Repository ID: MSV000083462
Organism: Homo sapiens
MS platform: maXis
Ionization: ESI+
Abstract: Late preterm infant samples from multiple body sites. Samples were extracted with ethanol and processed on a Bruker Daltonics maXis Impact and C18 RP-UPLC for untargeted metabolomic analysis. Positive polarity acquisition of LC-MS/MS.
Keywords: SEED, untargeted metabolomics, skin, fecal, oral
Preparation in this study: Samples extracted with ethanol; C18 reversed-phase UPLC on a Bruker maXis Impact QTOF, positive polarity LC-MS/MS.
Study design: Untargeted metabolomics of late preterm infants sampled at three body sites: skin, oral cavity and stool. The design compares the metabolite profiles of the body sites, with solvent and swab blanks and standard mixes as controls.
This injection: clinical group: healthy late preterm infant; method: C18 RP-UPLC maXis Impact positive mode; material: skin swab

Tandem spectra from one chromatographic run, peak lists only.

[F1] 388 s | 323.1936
{136.9975, 100}
{109.0037, 11}
{155.0076, 11}
{215.0198, 4}
{211.0701, 4}
{197.0052, 4}
{138.0020, 3}

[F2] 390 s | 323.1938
{136.9985, 100}
{156.9877, 56}
{138.9765, 30}
{98.9816, 16}
{215.0163, 15}
{110.9820, 15}
{155.0078, 14}
{109.0022, 9}
{178.9948, 5}
{197.0074, 5}
{149.0614, 4}

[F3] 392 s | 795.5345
{795.5346, 100}
{337.1000, 2}
{793.4749, 2}
{793.4303, 1}
{227.1257, 1}
{365.1249, 1}
{729.9216, 1}

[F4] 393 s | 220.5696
{215.0188, 100}
{105.0333, 68}
{197.0090, 58}
{178.9994, 28}
{150.9802, 23}
{77.0395, 14}
{160.9887, 14}
{95.0485, 14}
{168.9902, 10}
{216.0243, 6}
{106.0357, 6}
{210.9853, 5}

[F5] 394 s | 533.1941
{503.1316, 100}
{362.1229, 78}
{105.0325, 78}
{163.0728, 63}
{504.1348, 31}
{399.1075, 12}
{215.0197, 12}
{521.1406, 11}
{363.1257, 9}
{197.0092, 7}
{164.0758, 7}
{359.0763, 6}
{178.9989, 6}
{505.1392, 6}
{531.3601, 5}
{522.1460, 4}
{106.0350, 4}
{149.0572, 3}
{341.0657, 3}
{381.0952, 3}
{301.1031, 2}

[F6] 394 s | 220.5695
{215.0188, 100}
{197.0098, 76}
{105.0324, 71}
{178.9979, 48}
{150.9835, 35}
{160.9885, 12}
{95.0485, 12}
{198.0107, 10}
{168.9943, 8}
{77.0395, 7}
{216.0253, 7}
{117.0014, 6}
{184.0001, 6}
{153.9900, 5}

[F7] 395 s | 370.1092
{105.0327, 100}
{163.0717, 33}
{253.0127, 11}
{209.0237, 10}
{212.9825, 9}
{106.0365, 6}
{178.9964, 6}
{150.9786, 5}
{251.0192, 4}

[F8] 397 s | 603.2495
{365.1306, 100}
{261.1063, 90}
{366.1351, 16}
{262.1089, 11}
{367.1376, 3}
{337.0986, 2}
{133.0839, 2}

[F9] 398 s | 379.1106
{163.0727, 100}
{105.0327, 51}
{164.0795, 12}
{215.0187, 4}
{335.1804, 4}

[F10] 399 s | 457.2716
{457.2711, 100}
{454.1856, 4}
{149.0574, 2}
{313.1607, 1}
{455.1927, 1}
{215.0192, 1}
{105.0316, 1}
{163.0720, 1}
{435.0851, 1}
{197.0093, 1}

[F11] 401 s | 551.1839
{149.0571, 100}
{105.0318, 10}
{150.0607, 10}
{193.0829, 8}
{163.0727, 3}
{548.3746, 3}

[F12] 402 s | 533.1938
{362.1222, 100}
{503.1318, 98}
{163.0729, 91}
{105.0324, 80}
{399.1062, 53}
{521.1413, 34}
{301.1042, 33}
{504.1344, 31}
{381.0957, 15}
{215.0192, 13}
{363.1252, 13}
{400.1099, 12}
{164.0764, 11}
{522.1445, 11}
{197.0093, 10}
{106.0357, 7}
{505.1368, 6}
{178.9992, 5}
{359.0747, 5}
{341.0657, 4}
{295.0803, 4}
{382.0995, 4}

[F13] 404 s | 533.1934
{163.0729, 100}
{362.1224, 99}
{503.1314, 96}
{105.0323, 86}
{399.1064, 61}
{301.1046, 37}
{521.1409, 33}
{504.1346, 29}
{381.0964, 19}
{215.0198, 15}
{400.1100, 15}
{363.1247, 13}
{164.0763, 12}
{197.0095, 10}
{522.1448, 10}
{106.0356, 8}
{505.1373, 6}
{359.0758, 6}
{178.9992, 5}
{209.0615, 5}
{240.0874, 4}
{382.0989, 4}

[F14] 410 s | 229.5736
{215.0191, 100}
{197.0098, 66}
{105.0337, 58}
{178.9975, 33}
{160.9865, 17}
{95.0480, 9}
{216.0221, 9}
{106.0359, 6}
{77.0392, 5}
{198.0142, 5}
{116.9991, 5}
{196.9752, 3}
{180.0058, 3}
{163.0771, 3}
{211.0247, 3}
{165.9905, 3}

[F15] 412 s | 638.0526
{133.0840, 100}
{177.1084, 70}
{247.2031, 67}
{144.0748, 54}
{337.2009, 49}
{451.2221, 48}
{407.2003, 38}
{121.0618, 38}
{89.0584, 38}
{291.2261, 38}
{166.0873, 34}
{636.3638, 33}
{363.1706, 26}
{355.2161, 26}
{365.1268, 24}
{188.0986, 23}
{495.2533, 23}
{124.0791, 23}
{165.0876, 22}
{635.4210, 20}
{221.1399, 19}
{102.0670, 18}

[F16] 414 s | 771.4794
{771.4699, 100}
{133.0876, 13}
{768.9673, 9}
{768.4611, 9}
{247.2082, 7}
{291.2356, 7}
{177.1141, 6}
{769.4708, 5}
{144.0781, 5}
{89.0616, 4}
{166.0920, 4}
{427.1123, 4}
{451.2350, 4}
{407.2090, 3}
{121.0662, 3}
{769.9785, 3}
{188.1051, 2}
{221.1402, 2}
{495.2617, 2}
{102.0705, 2}
{124.0830, 2}
{165.0928, 2}

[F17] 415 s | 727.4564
{727.4488, 100}
{133.0882, 11}
{724.4387, 8}
{724.9435, 8}
{247.2095, 7}
{291.2368, 6}
{89.0623, 6}
{177.1160, 5}
{725.4480, 4}
{144.0796, 4}
{451.2386, 3}
{166.0927, 3}
{407.2122, 3}
{121.0671, 3}
{495.2645, 2}
{165.0932, 2}
{124.0834, 2}
{188.1060, 2}
{102.0695, 2}
{221.1417, 2}
{147.0830, 1}
{292.2401, 1}

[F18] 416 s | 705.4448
{365.1428, 100}
{705.4354, 42}
{366.1464, 19}
{133.0881, 4}
{702.4270, 4}
{163.0786, 4}
{702.9286, 3}
{247.2106, 3}
{291.2367, 2}

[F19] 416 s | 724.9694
{133.0884, 100}
{247.2093, 60}
{291.2371, 58}
{177.1145, 52}
{89.0619, 42}
{144.0798, 36}
{365.1422, 33}
{121.0670, 27}
{166.0944, 26}
{451.2414, 24}
{495.2666, 21}
{165.0939, 19}
{124.0825, 17}
{407.2119, 16}
{188.1065, 16}
{221.1412, 15}
{248.2143, 14}
{147.0836, 12}
{292.2411, 9}
{87.0463, 9}
{210.1208, 9}
{175.0999, 9}

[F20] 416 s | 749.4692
{749.4622, 100}
{133.0878, 10}
{746.9608, 8}
{746.4529, 8}
{247.2088, 7}
{291.2372, 6}
{144.0794, 6}
{177.1146, 5}
{89.0624, 4}
{747.4659, 4}
{166.0928, 4}
{451.2387, 4}
{407.2091, 3}
{121.0673, 3}
{495.2663, 3}
{165.0944, 2}
{188.1059, 2}
{147.0823, 2}
{747.9641, 2}
{248.2143, 2}
{221.1420, 2}
{210.1210, 1}

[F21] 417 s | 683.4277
{683.4222, 100}
{680.4123, 8}
{133.0884, 7}
{680.9158, 6}
{247.2105, 6}
{366.1468, 4}
{365.1419, 4}
{89.0617, 4}
{291.2373, 4}
{177.1154, 3}
{407.2127, 3}
{121.0669, 3}
{681.4162, 3}
{451.2405, 2}
{144.0800, 2}
{166.0936, 2}
{495.2643, 2}
{147.0830, 2}
{165.0942, 2}
{221.1420, 1}
{248.2136, 1}
{102.0692, 1}

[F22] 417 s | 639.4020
{639.3954, 100}
{636.3864, 10}
{133.0883, 8}
{636.8882, 7}
{247.2097, 5}
{177.1161, 3}
{637.3904, 3}
{89.0622, 3}
{291.2370, 3}
{121.0672, 3}
{451.2383, 3}
{144.0802, 2}
{407.2117, 2}
{166.0934, 2}
{495.2681, 2}
{165.0939, 2}
{102.0706, 1}
{124.0830, 1}
{637.8912, 1}
{363.1859, 1}
{147.0821, 1}
{188.1060, 1}

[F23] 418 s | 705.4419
{705.4359, 100}
{365.1430, 34}
{133.0880, 8}
{702.4282, 7}
{366.1465, 7}
{247.2104, 6}
{702.9319, 5}
{291.2389, 5}
{89.0628, 4}
{177.1156, 4}
{144.0797, 4}
{703.4328, 3}
{451.2412, 3}
{166.0937, 2}
{407.2112, 2}
{121.0672, 2}
{495.2674, 2}
{147.0833, 2}
{221.1410, 2}
{188.1076, 1}
{703.9390, 1}
{248.2127, 1}

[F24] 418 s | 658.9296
{133.0884, 100}
{247.2103, 66}
{177.1148, 51}
{89.0625, 48}
{291.2372, 46}
{144.0798, 38}
{121.0670, 37}
{166.0942, 32}
{451.2403, 31}
{407.2106, 28}
{495.2680, 22}
{165.0947, 19}
{248.2137, 18}
{147.0830, 17}
{124.0813, 16}
{221.1436, 14}
{188.1073, 14}
{363.1868, 13}
{365.1444, 12}
{102.0701, 11}
{155.1028, 10}
{292.2386, 10}

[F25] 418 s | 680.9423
{365.1436, 100}
{337.1107, 40}
{133.0887, 38}
{247.2100, 26}
{177.1153, 23}
{366.1470, 20}
{291.2390, 20}
{89.0623, 16}
{144.0803, 13}
{121.0672, 12}
{451.2419, 11}
{166.0928, 9}
{407.2117, 9}
{221.1437, 8}
{165.0945, 7}
{495.2672, 7}
{338.1137, 7}
{188.1072, 6}
{102.0700, 6}
{124.0830, 6}
{147.0838, 5}
{248.2126, 5}

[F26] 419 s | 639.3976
{639.3934, 100}
{636.3850, 10}
{133.0885, 7}
{636.8869, 7}
{247.2090, 5}
{637.3872, 3}
{89.0619, 3}
{121.0667, 3}
{177.1150, 3}
{291.2365, 3}
{451.2393, 2}
{144.0787, 2}
{407.2097, 2}
{495.2647, 2}
{165.0933, 1}
{166.0929, 1}
{124.0832, 1}
{147.0836, 1}
{248.2121, 1}
{363.1839, 1}
{102.0710, 1}
{292.2370, 1}

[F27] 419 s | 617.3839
{617.3797, 100}
{614.3707, 10}
{540.0154, 10}
{614.8727, 8}
{133.0874, 7}
{247.2095, 5}
{477.9982, 4}
{558.0280, 3}
{177.1152, 3}
{121.0665, 3}
{615.3748, 3}
{291.2365, 3}
{89.0620, 3}
{451.2383, 2}
{476.0020, 2}
{393.9756, 2}
{166.0934, 2}
{144.0791, 2}
{495.2641, 2}
{455.9935, 2}
{165.0939, 2}
{407.2092, 2}

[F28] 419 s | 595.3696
{595.3660, 100}
{592.3593, 11}
{592.8592, 8}
{133.0879, 6}
{593.3582, 5}
{247.2096, 4}
{121.0667, 3}
{89.0618, 3}
{177.1158, 3}
{291.2361, 2}
{451.2382, 2}
{144.0799, 2}
{495.2647, 2}
{407.2117, 2}
{166.0936, 2}
{147.0826, 1}
{248.2106, 1}
{165.0942, 1}
{593.8616, 1}
{124.0820, 1}
{102.0693, 1}
{292.2397, 1}

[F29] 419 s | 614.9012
{133.0882, 100}
{247.2102, 79}
{291.2363, 57}
{177.1158, 52}
{89.0620, 51}
{121.0669, 41}
{144.0804, 34}
{407.2123, 32}
{166.0922, 30}
{451.2362, 28}
{495.2643, 27}
{102.0705, 25}
{221.1398, 19}
{165.0937, 19}
{124.0833, 18}
{147.0824, 18}
{319.2291, 15}
{248.2129, 15}
{613.3544, 13}
{363.1860, 12}
{155.1012, 12}
{188.1037, 12}

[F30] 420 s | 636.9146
{133.0881, 100}
{247.2097, 79}
{291.2361, 53}
{177.1151, 51}
{89.0618, 38}
{121.0670, 33}
{166.0922, 32}
{407.2099, 32}
{144.0789, 31}
{337.1115, 31}
{451.2380, 31}
{165.0931, 22}
{495.2643, 21}
{147.0816, 20}
{248.2135, 17}
{221.1432, 15}
{149.0976, 13}
{124.0821, 13}
{155.1020, 13}
{363.1845, 12}
{135.0844, 11}
{188.1055, 11}

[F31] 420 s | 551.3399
{551.3382, 100}
{548.3300, 13}
{548.8312, 9}
{549.3292, 6}
{133.0880, 6}
{121.0663, 5}
{89.0618, 4}
{247.2098, 4}
{177.1149, 4}
{549.6566, 3}
{407.2102, 3}
{291.2343, 3}
{451.2344, 3}
{147.0813, 2}
{144.0797, 2}
{165.0931, 2}
{495.2634, 2}
{85.1031, 1}
{221.1399, 1}
{363.1820, 1}
{124.0821, 1}
{102.0687, 1}

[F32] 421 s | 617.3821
{617.3790, 100}
{540.0148, 17}
{614.3702, 10}
{477.9964, 7}
{614.8730, 6}
{133.0877, 6}
{558.0240, 6}
{247.2092, 4}
{393.9753, 4}
{615.3716, 4}
{89.0617, 3}
{476.0027, 3}
{177.1158, 3}
{415.9775, 3}
{291.2349, 3}
{121.0650, 3}
{455.9934, 3}
{413.9853, 2}
{451.2357, 2}
{407.2114, 2}
{144.0789, 2}
{319.2291, 2}

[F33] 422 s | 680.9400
{365.1407, 100}
{337.1093, 43}
{133.0876, 29}
{366.1459, 20}
{247.2079, 19}
{291.2353, 16}
{177.1147, 16}
{89.0621, 12}
{166.0924, 10}
{144.0789, 8}
{121.0662, 8}
{338.1123, 7}
{165.0922, 6}
{451.2378, 6}
{407.2093, 6}
{495.2652, 6}
{188.1055, 5}
{147.0809, 5}
{677.4547, 5}
{124.0814, 4}
{678.4583, 4}
{221.1425, 4}

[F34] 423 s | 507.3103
{507.3127, 100}
{504.3026, 13}
{504.8055, 10}
{505.2996, 9}
{149.0618, 9}
{133.0876, 8}
{121.0656, 7}
{247.2107, 5}
{89.0614, 4}
{495.2657, 3}
{177.1126, 3}
{144.0785, 2}
{407.2111, 2}
{451.2339, 2}
{233.0761, 2}
{251.0840, 2}
{291.2402, 2}
{102.0689, 2}
{248.2203, 2}
{149.0986, 2}
{207.0594, 2}
{199.0949, 2}

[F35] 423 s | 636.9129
{133.0876, 100}
{337.1102, 82}
{247.2086, 60}
{177.1153, 54}
{291.2365, 47}
{89.0614, 46}
{184.0755, 44}
{121.0663, 41}
{338.1142, 38}
{144.0786, 37}
{407.2099, 32}
{451.2374, 27}
{166.0930, 24}
{147.0825, 22}
{165.0928, 22}
{633.4254, 20}
{495.2648, 19}
{124.0823, 19}
{221.1416, 17}
{188.1074, 16}
{634.4260, 16}
{363.1807, 14}

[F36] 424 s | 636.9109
{337.1064, 100}
{133.0872, 78}
{247.2091, 66}
{291.2363, 49}
{177.1137, 48}
{338.1125, 48}
{89.0612, 36}
{633.4273, 31}
{144.0777, 26}
{121.0670, 25}
{451.2383, 23}
{184.0747, 21}
{165.0932, 20}
{634.4352, 19}
{147.0840, 18}
{495.2643, 18}
{149.0960, 16}
{135.0831, 16}
{221.1399, 16}
{248.2132, 14}
{407.2093, 14}
{166.0923, 13}

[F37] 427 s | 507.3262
{507.3319, 100}
{504.2971, 3}
{504.8013, 2}
{505.3055, 2}
{421.2213, 2}
{381.1931, 1}
{121.0654, 1}
{133.0879, 1}
{89.0615, 1}
{243.1176, 1}
{149.0609, 1}
{221.1405, 1}
{142.0624, 1}
{371.2132, 1}
{407.2075, 1}
{122.0708, 1}

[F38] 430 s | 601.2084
{601.2082, 100}
{381.0965, 22}
{233.0793, 20}
{479.1706, 10}
{382.1010, 6}
{365.1376, 4}
{234.0829, 3}
{480.1729, 2}
{261.1091, 2}
{133.0851, 1}
{149.0597, 1}
{599.3596, 1}
{163.0771, 1}
{105.0342, 1}
{421.1302, 1}
{262.1216, 1}
{144.0780, 1}
{407.0568, 1}
{598.3958, 1}
{121.0641, 1}
{366.1428, 1}
{261.2214, 1}

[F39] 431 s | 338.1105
{338.1112, 100}
{251.0791, 54}
{207.0544, 50}
{105.0361, 46}
{277.0979, 44}
{215.0235, 42}
{318.2029, 35}
{233.0701, 32}

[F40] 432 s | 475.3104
{475.3102, 100}
{473.3485, 52}
{472.3011, 25}
{472.8040, 14}
{133.0839, 5}
{433.1933, 4}
{144.0759, 2}
{473.1853, 2}
{89.0600, 2}
{177.1077, 2}
{449.1645, 2}
{450.2913, 2}
{473.7993, 2}
{154.0904, 2}
{277.0940, 2}
{107.0877, 2}
{451.2150, 2}

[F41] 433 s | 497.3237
{497.3218, 100}
{494.3165, 13}
{494.8172, 8}
{495.3139, 6}
{133.0846, 5}
{433.1963, 5}
{451.2079, 4}
{89.0608, 4}
{177.1128, 2}
{289.1658, 2}
{415.1942, 2}
{333.1914, 2}
{261.1141, 1}
{233.0692, 1}
{495.8207, 1}
{251.0851, 1}

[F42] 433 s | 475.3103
{475.3104, 100}
{473.3478, 57}
{472.3022, 19}
{472.8013, 13}
{133.0858, 5}
{177.1129, 4}
{433.1998, 3}
{473.8078, 3}
{89.0619, 2}
{142.0901, 2}
{333.1921, 2}
{102.0676, 2}
{449.1753, 2}
{207.0537, 2}
{472.1867, 2}
{154.0888, 2}
{251.0812, 1}
{271.1346, 1}
{419.2289, 1}
{233.0753, 1}
{415.1859, 1}
{144.0735, 1}

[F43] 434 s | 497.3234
{497.3225, 100}
{494.3124, 11}
{494.8159, 8}
{495.3150, 7}
{433.1966, 6}
{133.0869, 5}
{89.0626, 4}
{451.2068, 3}
{415.1876, 3}
{144.0818, 3}
{495.8153, 2}
{177.1127, 2}
{261.1120, 1}
{105.0349, 1}
{482.2684, 1}
{241.2188, 1}
{377.2140, 1}

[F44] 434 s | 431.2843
{429.3231, 100}
{431.2821, 52}
{428.7780, 41}
{428.2746, 35}
{406.7620, 12}
{251.0844, 11}
{277.0987, 9}
{177.1138, 7}
{133.0874, 6}
{207.0544, 6}
{89.0607, 6}
{406.2611, 4}
{337.1795, 3}
{429.7733, 3}
{197.0148, 3}

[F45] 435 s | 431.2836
{431.2820, 100}
{429.3199, 91}
{428.7771, 73}
{428.2742, 55}
{89.0605, 20}
{277.0989, 13}
{133.0872, 13}
{429.7770, 12}
{406.2634, 9}
{406.7653, 9}
{251.0804, 8}
{183.0762, 6}
{233.0675, 5}
{207.0526, 5}

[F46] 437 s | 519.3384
{519.3361, 100}
{517.3747, 18}
{516.3273, 11}
{516.8282, 7}
{133.0864, 5}
{89.0606, 4}
{177.1107, 2}
{333.1920, 2}
{474.1821, 2}
{449.1658, 2}
{377.2108, 1}
{144.0761, 1}
{166.0925, 1}
{494.3088, 1}
{80.0570, 1}
{262.1273, 1}
{451.1663, 1}
{221.1428, 1}
{131.0687, 1}
{124.0818, 1}
{517.8309, 1}
{419.2309, 1}

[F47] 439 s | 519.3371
{519.3356, 100}
{517.3741, 98}
{516.3249, 14}
{516.8279, 11}
{133.0872, 5}
{451.1697, 4}
{177.1125, 3}
{474.1870, 2}
{449.1625, 2}

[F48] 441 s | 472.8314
{177.1129, 100}
{133.0843, 98}
{144.0798, 80}
{89.0625, 70}
{333.1919, 63}
{251.0804, 49}
{450.2894, 42}
{233.0742, 39}
{277.1005, 32}
{289.1617, 32}
{117.0935, 30}
{221.1388, 27}
{463.2611, 27}
{154.0892, 26}
{80.0580, 24}
{205.0903, 24}
{377.2217, 23}
{284.1423, 23}
{347.1893, 23}
{240.1173, 22}
{87.0467, 22}

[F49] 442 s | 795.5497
{795.5499, 100}

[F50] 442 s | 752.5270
{751.5232, 100}
{752.5268, 36}

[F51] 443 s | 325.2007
{325.2009, 100}
{269.1365, 12}
{215.0246, 2}
{167.0644, 2}
{295.0696, 2}

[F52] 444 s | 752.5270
{751.5234, 100}
{752.5271, 36}

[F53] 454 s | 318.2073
{318.2074, 100}
{149.0599, 37}
{207.0556, 30}
{251.0802, 30}
{150.0630, 27}
{205.0918, 24}
{227.1028, 21}
{183.0772, 19}
{233.0708, 17}
{181.0403, 17}
{277.0950, 16}
{161.0620, 13}
{105.0352, 10}
{296.1963, 9}
{274.1810, 8}
{106.0370, 7}
{303.1154, 7}
{163.0263, 6}
{189.0441, 6}
{225.0675, 6}
{208.0604, 5}
{145.0226, 5}

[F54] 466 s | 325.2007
{186.2221, 100}
{187.2246, 15}
{215.0219, 11}

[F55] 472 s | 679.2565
{677.4855, 100}
{365.1385, 83}
{337.1064, 42}
{366.1404, 16}
{338.1086, 8}
{367.1448, 2}

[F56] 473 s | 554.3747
{554.3745, 100}
{551.3680, 4}
{551.8688, 4}
{552.3751, 2}
{117.0890, 2}
{447.2976, 2}
{177.1144, 2}

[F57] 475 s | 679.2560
{365.1384, 100}
{677.4849, 63}
{337.1062, 49}
{366.1414, 27}
{338.1093, 11}
{367.1449, 5}

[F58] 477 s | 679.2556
{365.1384, 100}
{337.1058, 51}
{677.4822, 34}
{366.1410, 21}
{338.1095, 9}
{367.1438, 4}

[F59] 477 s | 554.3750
{554.3741, 100}
{551.3849, 8}
{551.3311, 4}
{551.6296, 3}

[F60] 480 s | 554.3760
{554.3770, 100}
{551.3824, 18}
{551.6303, 7}
{552.3688, 7}
